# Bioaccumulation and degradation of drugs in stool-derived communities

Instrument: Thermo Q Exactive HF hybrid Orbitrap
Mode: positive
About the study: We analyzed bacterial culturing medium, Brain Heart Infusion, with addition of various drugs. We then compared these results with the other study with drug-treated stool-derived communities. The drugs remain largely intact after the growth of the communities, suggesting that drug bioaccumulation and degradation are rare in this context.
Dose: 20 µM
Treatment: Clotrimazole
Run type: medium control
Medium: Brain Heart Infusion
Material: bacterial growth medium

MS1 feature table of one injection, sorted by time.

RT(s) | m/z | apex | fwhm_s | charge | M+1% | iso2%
42 | 358.234 | 4.2e5 | 6 | - | - | -
42 | 227.139 | 4.4e6 | 7 | - | - | -
42 | 207.186 | 2.4e6 | 5 | - | - | -
42 | 241.082 | 1.1e6 | 2 | - | - | -
42 | 108.001 | 6.3e5 | 5 | - | - | -
42 | 299.033 | 5.9e5 | 2 | - | - | -
42 | 151.087 | 5.2e5 | 4 | - | - | -
42 | 260.999 | 5.2e5 | 5 | - | - | -
42 | 201.976 | 4.3e5 | 2 | - | - | -
43 | 117.006 | 2.5e6 | 6 | - | - | -
43 | 128.514 | 2.1e6 | 6 | - | - | -
43 | 218.976 | 8.6e5 | 4 | - | - | -
43 | 199.975 | 1.2e6 | 3 | - | - | -
43 | 236.095 | 1.1e6 | 5 | - | - | -
43 | 278.015 | 6.1e5 | 2 | - | - | -
43 | 209.944 | 5.5e5 | 3 | - | - | -
43 | 191.139 | 5.2e5 | 2 | - | - | -
43 | 350.150 | 4.8e5 | 2 | - | - | -
43 | 307.165 | 3.8e5 | 4 | - | - | -
43 | 122.097 | 3.0e6 | 4 | - | - | -
43 | 168.063 | 2.7e6 | 2 | - | - | -
43 | 128.071 | 2.5e6 | 6 | - | - | -
43 | 208.097 | 1.4e6 | 4 | - | - | -
43 | 213.102 | 1.1e6 | 4 | - | - | -
43 | 263.999 | 1.1e6 | 2 | - | - | -
43 | 292.030 | 8.8e5 | 4 | - | - | -
43 | 237.123 | 7.6e5 | 5 | - | - | -
43 | 70.066 | 7.0e5 | 9 | - | - | -
43 | 368.903 | 6.5e5 | 2 | - | - | -
43 | 222.972 | 5.8e5 | 2 | - | - | -
43 | 211.144 | 5.5e5 | 13 | - | - | -
43 | 194.081 | 5.4e5 | 3 | - | - | -
43 | 210.059 | 3.6e5 | 4 | - | - | -
43 | 201.069 | 3.5e5 | 4 | - | - | -
44 | 201.123 | 1.5e6 | 4 | - | - | -
44 | 116.144 | 1.3e6 | 5 | - | - | -
44 | 309.156 | 1.0e6 | 4 | - | - | -
44 | 331.915 | 1.0e6 | 3 | - | - | -
44 | 239.139 | 9.0e5 | 6 | - | - | -
44 | 97.040 | 4.4e5 | 5 | - | - | -
44 | 176.118 | 3.9e5 | 4 | - | - | -
44 | 173.129 | 3.9e6 | 7 | - | - | -
44 | 146.980 | 2.8e6 | 33 | - | - | -
44 | 114.055 | 2.2e6 | 4 | - | - | -
44 | 241.170 | 1.4e6 | 6 | - | - | -
44 | 370.234 | 1.2e6 | 7 | - | - | -
44 | 301.048 | 7.2e5 | 3 | - | - | -
44 | 227.011 | 5.9e5 | 2 | - | - | -
44 | 301.176 | 5.9e5 | 3 | - | - | -
44 | 280.181 | 5.1e5 | 6 | - | - | -
44 | 214.107 | 4.9e5 | 12 | - | - | -
45 | 156.066 | 3.6e6 | 3 | - | - | -
45 | 174.076 | 2.4e6 | 2 | - | - | -
45 | 186.981 | 1.4e6 | 18 | - | - | -
45 | 511.256 | 1.0e6 | 6 | 1 | 32 | -
45 | 296.135 | 8.5e5 | 6 | - | - | -
45 | 342.075 | 8.1e5 | 4 | - | - | -
45 | 291.134 | 6.7e5 | 7 | - | - | -
45 | 163.087 | 6.6e5 | 4 | - | - | -
45 | 196.058 | 6.4e5 | 2 | - | - | -
45 | 206.173 | 6.3e5 | 6 | - | - | -
45 | 296.069 | 6.1e5 | 4 | - | - | -
45 | 177.102 | 5.8e5 | 4 | - | - | -
45 | 266.150 | 3.2e5 | 4 | - | - | -
45 | 223.988 | 7.2e5 | 13 | - | - | -
45 | 439.132 | 4.2e5 | 2 | - | - | -
45 | 139.988 | 1.4e6 | 19 | - | - | -
45 | 159.113 | 1.3e6 | 7 | - | - | -
45 | 198.113 | 8.2e5 | 10 | - | - | -
45 | 141.074 | 7.6e5 | 8 | - | - | -
45 | 139.963 | 5.8e5 | 14 | - | - | -
45 | 111.056 | 3.7e5 | 6 | - | - | -
45 | 112.076 | 3.3e5 | 5 | - | - | -
45 | 103.956 | 3.3e5 | 15 | - | - | -
46 | 169.076 | 4.1e6 | 4 | - | - | -
46 | 227.154 | 3.3e6 | 6 | 1 | 18 | -
46 | 184.986 | 3.3e6 | 19 | - | - | -
46 | 291.155 | 1.3e6 | 5 | - | - | -
46 | 261.145 | 1.0e6 | 6 | - | - | -
46 | 345.079 | 4.1e5 | 2 | - | - | -
46 | 196.097 | 4.1e5 | 6 | - | - | -
46 | 130.086 | 1.7e6 | 6 | - | - | -
46 | 328.915 | 1.6e6 | 9 | - | - | -
46 | 358.057 | 7.3e5 | 5 | - | - | -
46 | 224.012 | 6.7e5 | 17 | - | - | -
46 | 140.996 | 5.2e5 | 17 | - | - | -
47 | 205.170 | 4.0e6 | 6 | - | - | -
47 | 158.081 | 2.0e6 | 5 | - | - | -
47 | 252.123 | 7.8e5 | 5 | - | - | -
47 | 247.108 | 7.4e5 | 3 | - | - | -
47 | 181.988 | 6.2e5 | 15 | - | - | -
47 | 235.108 | 5.9e5 | 8 | - | - | -
47 | 284.197 | 4.9e5 | 7 | - | - | -
47 | 113.071 | 3.1e5 | 7 | - | - | -
47 | 98.512 | 3.6e6 | 14 | - | - | -
47 | 176.092 | 2.4e6 | 2 | - | - | -
47 | 159.969 | 2.0e6 | 16 | - | - | -
47 | 180.102 | 1.1e6 | 4 | - | - | -
47 | 200.996 | 1.0e6 | 15 | - | - | -
47 | 287.889 | 9.2e5 | 7 | - | - | -
47 | 210.113 | 8.9e5 | 5 | - | - | -
47 | 95.061 | 5.7e5 | 9 | - | - | -
47 | 89.507 | 5.5e5 | 13 | - | - | -
47 | 269.113 | 5.2e5 | 4 | - | - | -
47 | 359.265 | 5.2e5 | 6 | - | - | -
47 | 335.033 | 4.7e5 | 7 | - | - | -
47 | 109.023 | 4.5e5 | 9 | - | - | -
47 | 227.995 | 4.4e5 | 2 | - | - | -
47 | 143.959 | 4.1e5 | 14 | - | - | -
47 | 226.012 | 3.6e5 | 20 | - | - | -
47 | 376.059 | 3.5e5 | 6 | - | - | -
47 | 113.964 | 1.7e6 | 22 | - | - | -
47 | 317.030 | 9.9e5 | 5 | - | - | -
47 | 255.134 | 9.3e5 | 7 | - | - | -
47 | 238.107 | 7.7e5 | 7 | - | - | -
47 | 425.972 | 7.1e5 | 7 | - | - | -
47 | 130.159 | 5.2e5 | 10 | - | - | -
47 | 396.213 | 4.6e5 | 4 | - | - | -
47 | 339.155 | 3.9e5 | 3 | - | - | -
47 | 252.134 | 3.7e5 | 9 | - | - | -
47 | 425.276 | 3.3e5 | 5 | - | - | -
48 | 88.112 | 3.9e6 | 14 | - | - | -
48 | 138.995 | 2.9e6 | 17 | - | - | -
48 | 257.150 | 2.0e6 | 5 | 1 | 12 | -
48 | 168.113 | 1.7e6 | 3 | - | - | -
48 | 197.092 | 1.7e6 | 3 | - | - | -
48 | 183.989 | 1.5e6 | 16 | - | - | -
48 | 97.969 | 1.1e6 | 16 | - | - | -
48 | 336.190 | 1.1e6 | 5 | - | - | -
48 | 321.070 | 1.0e6 | 4 | - | - | -
48 | 280.043 | 9.7e5 | 4 | - | - | -
48 | 234.134 | 7.9e5 | 3 | - | - | -
48 | 194.104 | 7.3e5 | 4 | - | - | -
48 | 327.155 | 6.3e5 | 5 | - | - | -
48 | 246.134 | 4.7e5 | 6 | - | - | -
48 | 303.155 | 3.8e5 | 7 | - | - | -
48 | 198.074 | 3.3e5 | 2 | - | - | -
48 | 185.097 | 4.6e6 | 4 | - | - | -
48 | 180.990 | 1.7e6 | 16 | - | - | -
48 | 211.126 | 8.8e5 | 6 | - | - | -
48 | 279.133 | 5.5e5 | 9 | - | - | -
48 | 236.053 | 4.7e5 | 3 | - | - | -
48 | 455.287 | 3.8e5 | 6 | - | - | -
48 | 478.143 | 3.8e5 | 3 | - | - | -
48 | 178.086 | 3.5e5 | 5 | - | - | -
49 | 166.142 | 2.3e6 | 6 | - | - | -
49 | 110.065 | 2.0e6 | 5 | 1 | 10 | -
49 | 437.117 | 1.4e6 | 4 | 1 | 21 | -
49 | 423.103 | 1.1e6 | 4 | 1 | 31 | -
49 | 493.266 | 9.0e5 | 4 | - | - | -
49 | 110.522 | 5.3e5 | 10 | - | - | -
49 | 112.018 | 4.0e5 | 12 | - | - | -
49 | 274.274 | 3.4e5 | 6 | - | - | -
49 | 129.066 | 7.8e5 | 4 | - | - | -
49 | 464.128 | 4.7e5 | 3 | - | - | -
49 | 366.200 | 4.1e5 | 5 | - | - | -
49 | 387.088 | 3.8e5 | 3 | - | - | -
49 | 200.085 | 3.7e5 | 3 | - | - | -
49 | 268.129 | 3.6e5 | 5 | - | - | -
49 | 307.979 | 3.5e5 | 4 | - | - | -
49 | 536.106 | 3.4e5 | 3 | - | - | -
49 | 271.165 | 1.2e6 | 8 | - | - | -
49 | 266.165 | 1.2e6 | 7 | - | - | -
49 | 249.006 | 4.0e5 | 2 | - | - | -
49 | 186.100 | 3.9e5 | 5 | - | - | -
50 | 152.071 | 1.1e6 | 7 | - | - | -
50 | 113.035 | 9.5e5 | 3 | - | - | -
50 | 340.059 | 8.8e5 | 6 | - | - | -
50 | 192.077 | 6.1e5 | 5 | - | - | -
50 | 294.054 | 6.1e5 | 4 | - | - | -
50 | 328.177 | 5.8e5 | 5 | - | - | -
50 | 305.113 | 4.4e5 | 7 | - | - | -
50 | 175.119 | 4.0e5 | 8 | - | - | -
50 | 344.218 | 2.5e6 | 8 | - | - | -
50 | 299.033 | 1.6e6 | 6 | - | - | -
50 | 245.150 | 1.5e6 | 7 | - | - | -
50 | 192.069 | 1.3e6 | 6 | - | - | -
50 | 480.155 | 9.2e5 | 3 | 1 | 25 | -
50 | 143.082 | 6.7e5 | 6 | - | - | -
50 | 187.108 | 6.4e5 | 5 | - | - | -
50 | 153.102 | 5.0e5 | 7 | - | - | -
50 | 252.084 | 4.6e5 | 4 | - | - | -
50 | 152.131 | 3.5e5 | 4 | - | - | -
51 | 239.103 | 3.9e5 | 5 | - | - | -
51 | 179.079 | 3.7e5 | 3 | - | - | -
51 | 515.287 | 3.3e5 | 6 | - | - | -
51 | 197.111 | 2.2e6 | 6 | - | - | -
51 | 115.087 | 1.7e6 | 5 | - | - | -
51 | 285.017 | 1.4e6 | 4 | - | - | -
51 | 326.043 | 9.8e5 | 4 | - | - | -
51 | 337.140 | 6.3e5 | 5 | - | - | -
51 | 255.170 | 6.0e5 | 5 | - | - | -
52 | 398.022 | 1.1e6 | 5 | - | - | -
52 | 466.141 | 1.0e6 | 5 | - | - | -
52 | 105.070 | 7.8e5 | 7 | - | - | -
52 | 345.222 | 4.0e5 | 8 | - | - | -
52 | 237.135 | 3.1e5 | 7 | - | - | -
52 | 88.112 | 4.5e6 | 2 | - | - | -
52 | 477.244 | 1.6e6 | 3 | 1 | 18 | -
52 | 252.150 | 1.5e6 | 7 | 1 | 17 | 53
52 | 116.144 | 1.4e6 | 13 | - | - | -
52 | 268.166 | 1.4e6 | 7 | - | - | -
52 | 509.181 | 1.0e6 | 4 | 1 | 20 | -
52 | 266.090 | 8.7e5 | 5 | - | - | -
52 | 280.038 | 7.6e5 | 4 | - | - | -
52 | 172.097 | 1.4e6 | 9 | - | - | -
52 | 481.139 | 6.0e5 | 3 | - | - | -
52 | 74.525 | 5.9e5 | 6 | - | - | -
52 | 369.086 | 5.4e5 | 7 | - | - | -
52 | 223.181 | 4.8e5 | 10 | - | - | -
52 | 285.145 | 3.8e5 | 12 | - | - | -
52 | 141.066 | 3.7e5 | 8 | - | - | -
53 | 136.062 | 3.9e6 | 7 | 1 | 8 | -
53 | 323.080 | 1.7e6 | 6 | 1 | 15 | -
53 | 245.096 | 1.0e6 | 2 | - | - | -
53 | 455.262 | 9.4e5 | 4 | 1 | 22 | -
53 | 74.523 | 8.8e5 | 6 | - | - | -
53 | 209.129 | 8.4e5 | 4 | - | - | -
53 | 233.103 | 7.4e5 | 5 | - | - | -
53 | 113.108 | 6.2e5 | 8 | - | - | -
53 | 171.076 | 4.4e5 | 5 | - | - | -
53 | 594.143 | 3.2e5 | 3 | - | - | -
53 | 99.056 | 3.2e6 | 5 | 1 | 6 | -
53 | 257.165 | 1.7e6 | 7 | 1 | 15 | -
53 | 328.059 | 1.4e6 | 6 | - | - | -
53 | 470.262 | 1.4e6 | 4 | - | - | -
53 | 177.139 | 1.1e6 | 8 | - | - | -
53 | 524.181 | 9.6e5 | 4 | 1 | 33 | -
53 | 141.102 | 8.4e5 | 5 | - | - | -
53 | 284.101 | 5.7e5 | 7 | - | - | -
53 | 467.287 | 4.0e5 | 11 | - | - | -
53 | 288.192 | 3.3e5 | 9 | - | - | -
53 | 152.143 | 3.2e5 | 7 | - | - | -
54 | 114.055 | 3.4e6 | 6 | - | - | -
54 | 170.081 | 1.8e6 | 7 | - | - | -
54 | 491.259 | 6.5e5 | 4 | - | - | -
54 | 469.278 | 5.1e5 | 4 | - | - | -
54 | 274.119 | 6.8e5 | 6 | - | - | -
54 | 127.050 | 6.6e5 | 5 | - | - | -
54 | 539.239 | 6.1e5 | 3 | - | - | -
54 | 375.067 | 4.2e5 | 4 | - | - | -
54 | 179.045 | 3.3e5 | 4 | - | - | -
54 | 61.040 | 4.4e6 | 2 | - | - | -
54 | 183.095 | 3.0e6 | 6 | - | - | -
54 | 118.065 | 1.7e6 | 44 | - | - | -
55 | 338.080 | 2.7e6 | 5 | 1 | 15 | -
55 | 379.107 | 8.7e5 | 5 | - | - | -
55 | 539.180 | 6.0e5 | 4 | - | - | -
55 | 538.196 | 5.6e5 | 5 | - | - | -
55 | 333.931 | 3.8e5 | 3 | - | - | -
55 | 471.264 | 3.2e5 | 5 | - | - | -
55 | 305.161 | 3.2e5 | 5 | - | - | -
55 | 131.082 | 1.9e6 | 5 | - | - | -
56 | 245.092 | 7.6e5 | 4 | - | - | -
56 | 266.052 | 4.4e5 | 5 | - | - | -
56 | 153.063 | 3.7e5 | 3 | - | - | -
56 | 261.127 | 4.0e6 | 10 | - | - | -
56 | 282.120 | 2.0e6 | 5 | - | - | -
56 | 238.134 | 1.7e6 | 7 | - | - | -
56 | 210.115 | 1.6e6 | 4 | - | - | -
56 | 201.991 | 1.3e6 | 4 | - | - | -
56 | 215.070 | 1.2e6 | 4 | - | - | -
56 | 249.135 | 1.2e6 | 7 | - | - | -
56 | 263.122 | 9.8e5 | 7 | - | - | -
56 | 238.119 | 8.9e5 | 6 | - | - | -
56 | 192.088 | 8.5e5 | 5 | - | - | -
56 | 199.087 | 8.0e5 | 4 | - | - | -
56 | 193.088 | 5.1e5 | 3 | - | - | -
56 | 216.077 | 4.4e5 | 4 | - | - | -
56 | 209.118 | 4.3e5 | 3 | - | - | -
56 | 487.259 | 4.2e5 | 9 | - | - | -
56 | 331.916 | 4.0e5 | 3 | - | - | -
56 | 214.074 | 3.7e5 | 4 | - | - | -
56 | 160.965 | 3.5e5 | 4 | - | - | -
56 | 231.044 | 3.5e5 | 3 | - | - | -
56 | 196.108 | 3.3e5 | 7 | - | - | -
56 | 242.043 | 3.2e5 | 5 | - | - | -
56 | 205.097 | 3.2e5 | 7 | - | - | -
57 | 204.087 | 3.8e6 | 7 | 1 | 10 | -
57 | 342.075 | 8.1e5 | 6 | - | - | -
57 | 144.081 | 4.9e5 | 8 | - | - | -
57 | 249.145 | 4.2e5 | 8 | - | - | -
57 | 516.164 | 4.9e5 | 3 | - | - | -
57 | 337.096 | 4.5e5 | 8 | - | - | -
57 | 116.071 | 3.5e6 | 8 | - | - | -
57 | 283.109 | 7.3e5 | 12 | - | - | -
57 | 285.017 | 6.7e5 | 6 | - | - | -
57 | 326.044 | 5.4e5 | 6 | - | - | -
57 | 485.277 | 5.2e5 | 6 | - | - | -
57 | 175.123 | 5.0e5 | 4 | - | - | -
57 | 200.139 | 4.8e5 | 7 | - | - | -
57 | 270.095 | 4.3e5 | 10 | - | - | -
57 | 64.016 | 3.4e5 | 12 | - | - | -
58 | 182.081 | 2.8e6 | 7 | 1 | 10 | -
58 | 315.064 | 1.2e6 | 4 | - | - | -
58 | 223.144 | 7.0e5 | 6 | - | - | -
58 | 187.079 | 5.6e5 | 6 | - | - | -
58 | 258.074 | 5.2e5 | 5 | - | - | -
58 | 483.293 | 5.0e5 | 6 | - | - | -
58 | 294.118 | 3.1e6 | 5 | 1 | 11 | -
58 | 226.069 | 2.1e6 | 6 | 1 | 10 | -
58 | 515.180 | 7.8e5 | 4 | 1 | 28 | -
58 | 162.076 | 5.5e5 | 4 | - | - | -
58 | 493.148 | 5.3e5 | 2 | - | - | -
58 | 218.154 | 5.1e5 | 36 | - | - | -
58 | 262.130 | 3.9e5 | 11 | - | - | -
59 | 204.123 | 4.3e6 | 5 | 1 | 10 | -
59 | 243.149 | 3.4e6 | 9 | - | - | -
59 | 190.107 | 3.0e6 | 6 | 1 | 10 | 7
59 | 197.129 | 2.6e6 | 11 | 1 | 14 | -
59 | 209.165 | 1.6e6 | 13 | 1 | 17 | -
59 | 244.152 | 1.2e6 | 9 | - | - | -
59 | 158.118 | 1.2e6 | 64 | - | - | -
59 | 129.066 | 9.2e5 | 7 | - | - | -
59 | 202.108 | 9.0e5 | 5 | - | - | -
59 | 265.001 | 8.6e5 | 3 | - | - | -
59 | 483.243 | 4.8e5 | 4 | - | - | -
59 | 306.027 | 4.1e5 | 2 | - | - | -
59 | 235.087 | 3.9e5 | 5 | - | - | -
59 | 313.176 | 3.6e5 | 9 | - | - | -
59 | 151.042 | 7.6e5 | 4 | - | - | -
59 | 164.071 | 5.1e5 | 5 | - | - | -
59 | 373.245 | 6.1e5 | 8 | - | - | -
60 | 133.032 | 7.0e5 | 4 | - | - | -
60 | 100.040 | 5.8e5 | 3 | - | - | -
60 | 164.074 | 4.6e5 | 4 | - | - | -
60 | 369.165 | 3.7e5 | 9 | - | - | -
60 | 356.218 | 4.2e6 | 6 | 1 | 19 | -
60 | 169.079 | 2.4e6 | 6 | - | - | -
60 | 280.106 | 2.1e6 | 10 | - | - | -
60 | 287.208 | 1.7e6 | 9 | - | - | -
60 | 398.065 | 1.6e6 | 5 | 1 | 18 | -
60 | 200.092 | 1.2e6 | 8 | - | - | -
60 | 85.040 | 1.2e6 | 6 | - | - | -
60 | 414.096 | 1.1e6 | 4 | - | - | -
60 | 205.064 | 1.0e6 | 8 | - | - | -
60 | 505.275 | 9.9e5 | 7 | 1 | 37 | -
60 | 174.076 | 8.0e5 | 8 | - | - | -
60 | 269.150 | 7.8e5 | 7 | - | - | -
60 | 60.537 | 7.8e5 | 9 | - | - | -
60 | 371.054 | 6.5e5 | 4 | - | - | -
60 | 413.112 | 6.2e5 | 4 | - | - | -
60 | 258.134 | 5.8e5 | 18 | - | - | -
60 | 265.118 | 5.7e5 | 8 | - | - | -
60 | 378.201 | 5.5e5 | 9 | - | - | -
60 | 60.538 | 5.4e5 | 9 | - | - | -
60 | 154.159 | 5.4e5 | 10 | - | - | -
60 | 107.061 | 4.8e5 | 7 | - | - | -
60 | 470.170 | 4.6e5 | 3 | - | - | -
61 | 257.150 | 2.3e6 | 11 | 1 | 12 | -
61 | 154.990 | 2.0e6 | 8 | - | - | -
61 | 357.038 | 2.0e6 | 5 | 1 | 23 | -
61 | 300.192 | 1.3e6 | 8 | - | - | -
61 | 231.990 | 1.0e6 | 4 | - | - | -
61 | 249.124 | 8.7e5 | 8 | - | - | -
61 | 163.087 | 8.4e5 | 9 | - | - | -
61 | 268.118 | 6.5e5 | 5 | - | - | -
61 | 345.038 | 6.2e5 | 4 | - | - | -
61 | 165.102 | 5.7e5 | 27 | - | - | -
61 | 455.123 | 5.5e5 | 6 | - | - | -
61 | 146.081 | 5.4e5 | 8 | - | - | -
61 | 250.967 | 4.8e5 | 5 | - | - | -
61 | 401.276 | 4.3e5 | 4 | - | - | -
61 | 236.176 | 3.9e5 | 6 | - | - | -
61 | 259.002 | 3.7e5 | 4 | - | - | -
61 | 309.144 | 3.2e5 | 9 | - | - | -
61 | 213.980 | 3.6e6 | 5 | - | - | -
61 | 129.102 | 2.5e6 | 5 | - | - | -
61 | 259.108 | 1.4e6 | 5 | - | - | -
61 | 157.097 | 1.2e6 | 6 | - | - | -
61 | 291.994 | 7.5e5 | 5 | - | - | -
61 | 144.138 | 4.7e5 | 5 | - | - | -
61 | 233.059 | 4.7e5 | 6 | - | - | -
61 | 291.134 | 3.4e5 | 11 | - | - | -
61 | 433.242 | 2.6e6 | 11 | 1 | 23 | -
61 | 298.116 | 1.7e6 | 5 | 1 | 17 | -
61 | 456.318 | 1.2e6 | 7 | 1 | 34 | -
61 | 224.118 | 1.1e6 | 6 | - | - | -
61 | 386.065 | 9.5e5 | 5 | - | - | -
61 | 144.066 | 8.6e5 | 7 | - | - | -
61 | 173.092 | 6.0e5 | 6 | - | - | -
61 | 273.017 | 5.0e5 | 7 | - | - | -
61 | 449.216 | 4.6e5 | 11 | - | - | -
61 | 312.192 | 4.5e5 | 8 | - | - | -
61 | 374.229 | 4.2e5 | 15 | - | - | -
61 | 253.011 | 3.5e5 | 5 | - | - | -
61 | 390.202 | 3.3e5 | 7 | - | - | -
61 | 431.931 | 3.3e5 | 4 | - | - | -
62 | 146.118 | 2.5e6 | 4 | - | - | -
62 | 231.134 | 1.7e6 | 6 | 1 | 13 | -
62 | 428.259 | 1.7e6 | 10 | 1 | 19 | -
62 | 265.191 | 1.1e6 | 5 | - | - | -
62 | 345.166 | 9.3e5 | 7 | - | - | -
62 | 372.065 | 4.2e5 | 4 | - | - | -
62 | 352.184 | 1.9e6 | 9 | 1 | 15 | -
62 | 289.176 | 8.7e5 | 9 | - | - | -
62 | 154.050 | 4.8e5 | 5 | - | - | -
62 | 375.260 | 4.6e5 | 6 | - | - | -
62 | 283.129 | 4.5e5 | 7 | - | - | -
62 | 79.035 | 4.0e5 | 3 | - | - | -
